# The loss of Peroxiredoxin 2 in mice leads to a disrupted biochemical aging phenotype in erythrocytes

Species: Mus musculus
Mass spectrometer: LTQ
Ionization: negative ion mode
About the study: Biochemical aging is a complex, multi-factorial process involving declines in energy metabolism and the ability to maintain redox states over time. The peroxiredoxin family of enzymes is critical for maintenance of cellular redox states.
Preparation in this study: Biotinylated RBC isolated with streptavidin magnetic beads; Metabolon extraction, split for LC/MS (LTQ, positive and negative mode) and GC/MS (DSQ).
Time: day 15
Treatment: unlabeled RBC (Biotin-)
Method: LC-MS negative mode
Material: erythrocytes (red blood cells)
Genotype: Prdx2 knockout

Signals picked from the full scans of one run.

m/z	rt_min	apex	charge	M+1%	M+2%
333.6	0.62	4.1e3	-	-	-
539.5	0.62	3.1e3	-	-	-
370.6	0.62	3.0e3	-	-	-
200.2	0.62	2.9e3	-	-	-
438.8	0.62	2.8e3	-	-	-
280.2	0.62	2.4e3	-	-	-
686.0	0.62	2.4e3	-	-	-
220.6	0.62	2.3e3	-	-	-
575.5	0.62	2.1e3	-	-	-
735.5	0.62	2.0e3	-	-	-
310.6	0.62	1.4e3	-	-	-
748.5	0.62	1.3e3	-	-	-
432.8	0.62	1.1e3	-	-	-
251.1	0.62	1.1e3	-	-	-
889.1	0.62	1.0e3	-	-	-
603.5	0.63	1.0e4	-	-	-
442.1	0.63	6.2e3	-	-	-
341.1	0.63	4.3e3	-	-	-
701.5	0.63	4.1e3	-	-	-
536.9	0.63	2.7e3	-	-	-
216.3	0.63	2.0e3	-	-	-
439.6	0.63	1.9e3	-	-	-
147.1	0.63	1.1e4	-	-	-
282.1	0.63	8.4e3	-	-	-
442.0	0.63	5.8e3	-	-	-
904.8	0.63	4.9e3	1	36	-
272.2	0.63	2.1e3	-	-	-
598.9	0.63	1.8e3	-	-	-
193.2	0.64	1.2e4	-	-	-
148.1	0.64	1.1e4	-	-	-
445.0	0.64	5.0e3	-	-	-
291.1	0.64	4.8e3	-	-	-
238.1	0.64	4.5e3	-	-	-
192.2	0.64	4.3e3	-	-	-
433.4	0.64	3.7e3	-	-	-
401.0	0.64	3.1e3	-	-	-
469.9	0.64	2.9e3	-	-	-
258.2	0.64	2.8e3	-	-	-
226.0	0.64	2.2e3	-	-	-
662.8	0.64	1.9e3	-	-	-
648.1	0.64	1.6e3	-	-	-
295.6	0.64	1.6e3	-	-	-
199.8	0.65	1.0e4	-	-	-
327.0	0.65	7.9e3	-	-	-
302.1	0.65	6.8e3	-	-	-
407.2	0.65	6.7e3	-	-	-
379.8	0.65	5.5e3	-	-	-
293.8	0.65	3.5e3	-	-	-
624.0	0.65	2.2e3	-	-	-
676.8	0.65	1.1e3	-	-	-
355.1	0.65	1.2e4	-	-	-
408.2	0.65	1.0e4	-	-	-
329.1	0.65	9.0e3	-	-	-
170.1	0.65	8.7e3	-	-	-
521.0	0.65	6.9e3	-	-	-
300.9	0.65	5.6e3	-	-	-
359.2	0.65	4.4e3	-	-	-
331.0	0.65	4.3e3	-	-	-
437.9	0.65	3.4e3	-	-	-
569.9	0.65	1.9e3	-	-	-
570.8	0.65	1.7e3	-	-	-
181.2	0.66	7.6e3	-	-	-
358.2	0.66	7.2e3	-	-	-
411.4	0.66	4.8e3	-	-	-
523.1	0.66	4.5e3	-	-	-
153.1	0.67	8.8e3	-	-	-
177.0	0.68	9.9e3	-	-	-
414.7	0.68	9.8e3	-	-	-
205.0	0.68	7.7e3	-	-	-
227.0	0.68	6.2e3	-	-	-
754.9	0.68	1.3e4	-	-	-
451.6	0.68	1.3e4	-	-	-
522.4	0.68	1.3e4	-	-	-
563.4	0.68	1.3e4	-	-	-
729.4	0.68	1.3e4	-	-	-
689.3	0.68	1.2e4	-	-	-
481.3	0.68	1.2e4	-	-	-
273.0	0.68	1.2e4	-	-	-
579.6	0.68	1.2e4	-	-	-
580.4	0.68	1.2e4	-	-	-
760.6	0.68	1.1e4	-	-	-
545.7	0.68	1.1e4	-	-	-
495.6	0.68	1.0e4	-	-	-
828.2	0.68	9.7e3	-	-	-
256.9	0.68	9.0e3	-	-	-
416.8	0.68	8.4e3	-	-	-
710.4	0.69	1.3e4	-	-	-
461.4	0.69	1.3e4	-	-	-
546.5	0.69	1.3e4	-	-	-
631.4	0.69	1.3e4	-	-	-
645.3	0.69	1.3e4	-	-	-
731.9	0.69	1.3e4	-	-	-
503.6	0.69	1.2e4	-	-	-
538.6	0.69	1.2e4	-	-	-
518.7	0.69	1.1e4	-	-	-
104.2	0.69	1.1e4	-	-	-
735.6	0.69	1.1e4	-	-	-
551.3	0.69	1.1e4	-	-	-
860.8	0.69	1.1e4	-	-	-
424.7	0.69	1.0e4	-	-	-
730.9	0.69	9.4e3	-	-	-
561.8	0.69	8.8e3	-	-	-
558.7	0.69	8.7e3	-	-	-
714.4	0.69	8.5e3	-	-	-
242.9	0.69	7.9e3	-	-	-
703.7	0.70	1.3e4	-	-	-
762.8	0.70	1.3e4	1	63	-
853.6	0.70	1.2e4	-	-	-
562.9	0.70	1.2e4	-	-	-
692.4	0.70	1.2e4	-	-	-
786.2	0.70	1.1e4	-	-	-
794.3	0.70	1.1e4	1	76	-
742.2	0.70	1.1e4	-	-	-
898.4	0.70	1.1e4	-	-	-
748.9	0.70	1.1e4	-	-	-
707.7	0.70	1.0e4	-	-	-
743.5	0.70	1.0e4	-	-	-
259.0	0.70	9.9e3	-	-	-
381.9	0.70	9.8e3	-	-	-
744.2	0.70	8.4e3	-	-	-
801.5	0.70	8.2e3	-	-	-
587.1	0.70	7.1e3	-	-	-
278.3	0.70	5.9e3	-	-	-
606.0	0.70	1.3e4	-	-	-
785.6	0.70	1.3e4	-	-	-
791.2	0.70	1.2e4	-	-	-
409.0	0.70	1.2e4	-	-	-
780.4	0.70	1.1e4	-	-	-
496.8	0.70	1.1e4	-	-	-
836.2	0.70	1.1e4	1	82	-
515.9	0.70	1.0e4	-	-	-
813.2	0.70	9.7e3	-	-	-
891.7	0.70	9.6e3	-	-	-
704.5	0.70	9.4e3	-	-	-
166.1	0.70	9.4e3	-	-	-
932.9	0.70	8.6e3	-	-	-
391.8	0.71	1.3e4	-	-	-
516.8	0.71	1.3e4	-	-	-
713.5	0.71	1.3e4	-	-	-
247.9	0.71	1.2e4	-	-	-
559.4	0.71	1.2e4	-	-	-
352.7	0.71	1.1e4	-	-	-
878.7	0.71	1.1e4	-	-	-
367.3	0.71	1.1e4	-	-	-
900.1	0.71	1.1e4	-	-	-
624.9	0.71	1.1e4	-	-	-
117.2	0.71	1.0e4	-	-	-
298.8	0.71	9.3e3	-	-	-
784.1	0.71	8.8e3	-	-	-
576.1	0.71	8.4e3	-	-	-
965.1	0.71	8.0e3	-	-	-
945.2	0.71	6.6e3	-	-	-
331.7	0.72	1.3e4	-	-	-
701.9	0.72	1.3e4	-	-	-
636.0	0.72	1.3e4	-	-	-
753.4	0.72	1.3e4	-	-	-
423.7	0.72	1.3e4	-	-	-
817.0	0.72	1.2e4	-	-	-
800.8	0.72	1.2e4	-	-	-
449.7	0.72	1.2e4	-	-	-
958.5	0.72	1.2e4	-	-	-
108.1	0.72	1.1e4	-	-	-
277.0	0.72	1.1e4	-	-	-
838.5	0.72	1.1e4	-	-	-
103.2	0.72	9.5e3	-	-	-
832.5	0.72	9.4e3	-	-	-
699.5	0.72	9.3e3	-	-	-
218.2	0.72	8.6e3	-	-	-
274.1	0.72	8.0e3	-	-	-
639.2	0.72	7.4e3	-	-	-
712.9	0.72	1.3e4	-	-	-
323.1	0.72	1.1e4	-	-	-
148.4	0.72	1.1e4	-	-	-
845.4	0.72	9.9e3	-	-	-
241.2	0.72	7.9e3	-	-	-
814.7	0.72	7.2e3	-	-	-
223.2	0.73	9.1e3	-	-	-
829.2	0.73	8.0e3	-	-	-
614.7	0.73	7.5e3	-	-	-
191.0	0.73	6.5e3	-	-	-
349.0	0.73	6.5e3	-	-	-
250.3	0.74	8.4e3	-	-	-
104.3	0.74	7.9e3	-	-	-
178.1	0.74	7.3e3	-	-	-
197.1	0.74	5.0e3	-	-	-
155.1	0.74	6.9e3	-	-	-
282.3	0.74	6.8e3	-	-	-
594.2	0.74	6.2e3	-	-	-
205.1	0.74	4.2e3	-	-	-
459.9	0.74	3.7e3	-	-	-
249.1	0.75	1.2e4	-	-	-
514.7	0.75	5.6e3	-	-	-
439.0	0.75	4.5e3	-	-	-
322.1	0.75	3.9e3	-	-	-
203.1	0.75	3.2e3	-	-	-
399.9	0.75	3.1e3	-	-	-
506.3	0.75	1.7e3	-	-	-
220.1	0.76	9.8e3	-	-	-
109.1	0.76	8.9e3	-	-	-
427.3	0.76	7.6e3	-	-	-
393.0	0.76	7.0e3	-	-	-
530.9	0.76	6.3e3	-	-	-
290.1	0.76	4.9e3	-	-	-
416.1	0.76	4.8e3	-	-	-
211.1	0.76	3.8e3	-	-	-
297.2	0.76	2.2e3	-	-	-
787.9	0.76	1.4e3	-	-	-
416.8	0.77	8.3e3	1	36	-
131.2	0.77	6.7e3	-	-	-
401.0	0.77	4.6e3	1	31	-
304.2	0.77	3.5e3	-	-	-
142.3	0.77	3.3e3	-	-	-
464.9	0.77	3.2e3	-	-	-
170.1	0.77	2.2e3	-	-	-
235.1	0.77	1.9e3	-	-	-
238.1	0.77	1.3e3	-	-	-
236.1	0.77	1.2e3	-	-	-
495.5	0.77	1.1e3	-	-	-
225.3	0.77	9.6e3	-	-	-
479.8	0.77	9.2e3	1	28	-
338.1	0.77	7.0e3	-	-	-
661.0	0.77	3.8e3	-	-	-
102.2	0.77	3.5e3	-	-	-
377.1	0.77	3.3e3	-	-	-
192.0	0.77	3.2e3	-	-	-
403.7	0.77	2.7e3	-	-	-
291.3	0.77	1.8e3	-	-	-
363.2	0.77	1.3e3	-	-	-
409.1	0.78	1.1e4	-	-	-
114.2	0.78	8.8e3	-	-	-
335.9	0.78	4.3e3	-	-	-
206.9	0.78	4.1e3	-	-	-
339.0	0.78	3.2e3	-	-	-
176.1	0.78	2.9e3	-	-	-
501.9	0.78	2.1e3	1	48	-
433.6	0.78	1.7e3	-	-	-
997.7	0.78	1.5e3	-	-	-
298.3	0.78	1.3e3	-	-	-
324.5	0.78	1.1e3	-	-	-
303.2	0.78	1.0e3	-	-	-
301.3	0.78	1.0e3	-	-	-
652.9	0.79	1.2e4	1	29	-
225.9	0.79	1.0e4	-	-	-
448.9	0.79	5.1e3	-	-	-
501.2	0.79	4.6e3	-	-	-
467.9	0.79	3.4e3	-	-	-
378.2	0.79	2.8e3	-	-	-
959.7	0.79	1.8e3	-	-	-
702.7	0.79	1.7e3	-	-	-
570.9	0.79	1.5e3	-	-	-
312.9	0.79	1.5e3	-	-	-
280.4	0.79	1.2e3	-	-	-
675.0	0.79	1.0e3	-	-	-
384.0	0.79	1.1e4	-	-	-
444.9	0.79	5.1e3	-	-	-
435.7	0.79	4.4e3	-	-	-
483.7	0.79	4.0e3	-	-	-
519.8	0.79	3.8e3	-	-	-
476.7	0.79	2.7e3	-	-	-
691.0	0.79	2.4e3	-	-	-
337.6	0.79	2.3e3	-	-	-
715.1	0.79	2.1e3	-	-	-
701.5	0.79	1.9e3	-	-	-
430.7	0.79	1.8e3	-	-	-
258.4	0.79	1.5e3	-	-	-
299.2	0.79	1.4e3	-	-	-
510.3	0.79	1.1e3	-	-	-
253.2	0.80	1.2e4	-	-	-
368.0	0.80	8.1e3	-	-	-
207.2	0.80	5.6e3	-	-	-
196.1	0.80	3.8e3	-	-	-
731.1	0.80	3.0e3	1	34	-
316.2	0.80	2.4e3	-	-	-
534.9	0.80	2.0e3	1	45	-
548.8	0.80	1.9e3	-	-	-
533.7	0.80	1.6e3	-	-	-
352.3	0.80	1.4e3	-	-	-
558.2	0.80	1.1e3	-	-	-
140.2	0.81	2.8e3	-	-	-
379.0	0.81	2.2e3	-	-	-
574.9	0.82	8.0e3	1	31	-
273.4	0.82	5.8e3	-	-	-
260.2	0.82	3.7e3	-	-	-
380.0	0.82	2.0e3	-	-	-
457.1	0.82	5.7e3	-	-	-
311.9	0.82	4.7e3	-	-	-
244.1	0.82	4.3e3	-	-	-
141.1	0.82	3.8e3	-	-	-
311.1	0.82	2.2e3	-	-	-
325.9	0.82	2.2e3	-	-	-
288.5	0.82	1.7e3	-	-	-
252.4	0.83	1.4e3	-	-	-
218.2	0.84	1.8e3	-	-	-
287.2	0.84	1.1e3	-	-	-
267.1	0.85	2.7e3	-	-	-
271.2	0.85	1.6e3	-	-	-
234.3	0.85	1.4e3	-	-	-
247.2	0.85	1.3e3	-	-	-
326.1	0.85	1.2e3	-	-	-
327.1	0.85	1.2e3	-	-	-
333.4	0.85	1.1e3	-	-	-
360.3	0.86	1.2e3	-	-	-
268.3	0.87	1.5e3	-	-	-
144.4	0.88	7.3e3	-	-	-
285.5	0.88	1.7e3	-	-	-
280.3	0.89	1.2e3	-	-	-
288.1	0.90	2.8e3	-	-	-
321.3	0.90	1.1e3	-	-	-
643.2	0.91	1.9e3	1	50	24
560.1	0.91	1.6e3	1	25	-
293.1	0.92	1.4e3	-	-	-
482.5	0.92	1.2e3	-	-	-
363.3	0.93	1.4e3	-	-	-
348.2	0.94	1.1e3	-	-	-
275.9	0.94	1.1e3	-	-	-
263.2	0.95	6.1e3	-	-	-
247.9	0.95	3.7e3	-	-	-
202.0	0.95	3.4e3	-	-	-
296.1	0.95	2.0e3	-	-	-
466.7	0.95	1.3e3	-	-	-
231.2	0.95	1.5e3	-	-	-
536.1	0.95	1.2e3	-	-	-
543.9	0.96	2.8e3	1	23	-
258.2	0.97	1.2e3	-	-	-
329.7	0.98	1.1e3	-	-	-
416.9	0.98	1.1e3	-	-	-
487.0	0.99	1.6e3	-	-	-
360.3	0.99	1.2e3	-	-	-
298.6	0.99	1.2e3	-	-	-
268.2	1.00	1.2e3	-	-	-
266.5	1.00	1.0e3	-	-	-
300.5	1.01	1.1e3	-	-	-
127.1	1.01	1.1e4	-	-	-
286.9	1.02	1.1e3	-	-	-
245.0	1.03	5.6e3	-	-	-
246.1	1.03	2.1e3	-	-	-
320.3	1.04	3.5e3	1	23	17
200.2	1.04	3.2e3	-	-	-
434.0	1.04	2.3e3	1	24	-
258.4	1.07	1.2e3	-	-	-
301.0	1.08	1.3e3	-	-	-
224.1	1.09	3.7e3	-	-	-
246.9	1.09	1.8e3	-	-	-
226.1	1.09	1.4e3	-	-	-
215.1	1.10	3.6e3	-	-	-
312.3	1.10	1.1e3	-	-	-
303.0	1.11	1.2e4	1	19	18
167.1	1.11	6.5e3	-	-	-
302.2	1.11	3.7e3	-	-	-
338.0	1.11	3.1e3	-	-	-
251.1	1.11	2.3e3	-	-	-
631.1	1.11	1.5e3	-	-	-
196.9	1.11	1.1e4	-	-	-
341.1	1.11	3.2e3	-	-	-
235.0	1.11	1.7e3	-	-	-
339.0	1.11	1.4e3	-	-	-
363.1	1.11	1.1e3	-	-	-
148.3	1.12	8.6e3	-	-	-
325.1	1.12	2.4e3	-	-	-
662.7	1.12	2.2e3	1	45	11
343.1	1.12	1.2e3	-	-	-
334.9	1.12	1.1e3	-	-	-
359.0	1.12	1.1e3	-	-	-
250.3	1.12	1.0e3	-	-	-
252.2	1.13	1.2e3	-	-	-
350.8	1.14	1.3e3	-	-	-
316.3	1.14	1.6e3	-	-	-
258.4	1.14	1.1e3	-	-	-
422.9	1.15	2.2e3	1	21	-
260.9	1.15	2.1e3	-	-	-
150.3	1.18	1.0e4	-	-	-
316.6	1.18	1.7e3	-	-	-
381.0	1.18	1.7e3	-	-	-
110.2	1.18	1.3e3	-	-	-
260.3	1.20	1.3e3	-	-	-
329.7	1.21	1.5e3	-	-	-
336.6	1.22	1.2e3	-	-	-
252.2	1.22	1.0e3	-	-	-
120.3	1.23	3.5e3	-	-	-
355.0	1.23	1.4e3	-	-	-
320.3	1.24	3.5e3	1	11	13
303.9	1.24	1.8e3	1	32	-
316.1	1.24	1.4e3	-	-	-
351.3	1.24	1.4e3	-	-	-
226.1	1.24	1.4e3	-	-	-
338.1	1.24	1.1e3	-	-	-
271.2	1.25	1.8e3	-	-	-
309.0	1.25	1.3e3	-	-	-
180.1	1.26	5.0e3	-	-	-
235.0	1.26	2.2e3	-	-	-
293.2	1.26	1.3e3	-	-	-
326.1	1.27	2.0e3	-	-	-
303.3	1.27	1.9e3	-	-	-
242.1	1.27	6.3e3	-	-	-
222.5	1.27	2.1e3	-	-	-
285.4	1.27	1.5e3	-	-	-
286.3	1.27	1.2e3	-	-	-
447.1	1.27	1.1e3	1	17	-
532.9	1.28	1.5e3	-	-	-
396.6	1.29	2.0e3	1	27	-
